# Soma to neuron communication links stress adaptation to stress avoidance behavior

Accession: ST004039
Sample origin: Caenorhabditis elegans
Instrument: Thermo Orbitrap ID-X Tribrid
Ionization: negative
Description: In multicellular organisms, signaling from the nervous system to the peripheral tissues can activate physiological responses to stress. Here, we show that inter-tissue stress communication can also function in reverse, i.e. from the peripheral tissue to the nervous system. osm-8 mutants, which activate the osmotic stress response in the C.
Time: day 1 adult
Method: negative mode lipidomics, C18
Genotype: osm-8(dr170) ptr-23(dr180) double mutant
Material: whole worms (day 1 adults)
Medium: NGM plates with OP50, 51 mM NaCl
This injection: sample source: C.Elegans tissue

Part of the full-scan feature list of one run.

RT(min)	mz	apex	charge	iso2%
5.60	814.5229	5.9e4	-	-
5.60	547.2392	4.4e4	-	-
5.60	567.5356	4.3e4	-	-
5.63	856.5336	1.4e5	1	-
5.63	910.5444	1.4e5	-	-
5.63	912.5587	5.0e4	-	-
5.65	748.5184	2.8e5	1	-
5.65	577.2328	1.9e5	1	-
5.65	369.3008	1.9e5	-	-
5.65	313.0784	1.6e5	-	-
5.65	792.5441	1.5e5	1	-
5.65	894.5491	1.5e5	1	-
5.65	589.2864	5.9e4	-	-
5.65	463.3459	5.6e4	-	-
5.65	570.1926	4.6e4	-	-
5.65	415.1604	4.3e4	-	-
5.68	768.4814	1.1e5	-	-
5.68	388.2054	4.6e4	-	-
5.70	283.2728	1.1e5	-	-
5.70	395.3527	1.0e5	-	-
5.70	752.4856	5.3e4	-	-
5.70	511.1669	5.2e4	-	-
5.73	832.5127	2.9e5	1	17
5.73	794.4970	2.3e5	1	-
5.73	816.5385	6.0e4	-	-
5.73	920.5647	4.2e4	-	-
5.75	522.3562	3.5e5	-	-
5.75	842.5542	1.1e5	1	-
5.75	509.2602	5.5e4	-	-
5.75	573.2912	4.5e4	-	-
5.75	529.3015	4.2e4	-	-
5.78	778.5019	8.2e4	-	-
5.78	776.4864	7.9e4	-	-
5.78	441.2126	6.2e4	-	-
5.78	397.3683	6.1e4	-	-
5.78	353.3058	5.0e4	-	-
5.78	882.5828	4.4e4	-	-
5.78	416.0216	4.2e4	-	-
5.80	898.5800	2.0e5	1	-
5.80	431.2646	6.2e4	-	-
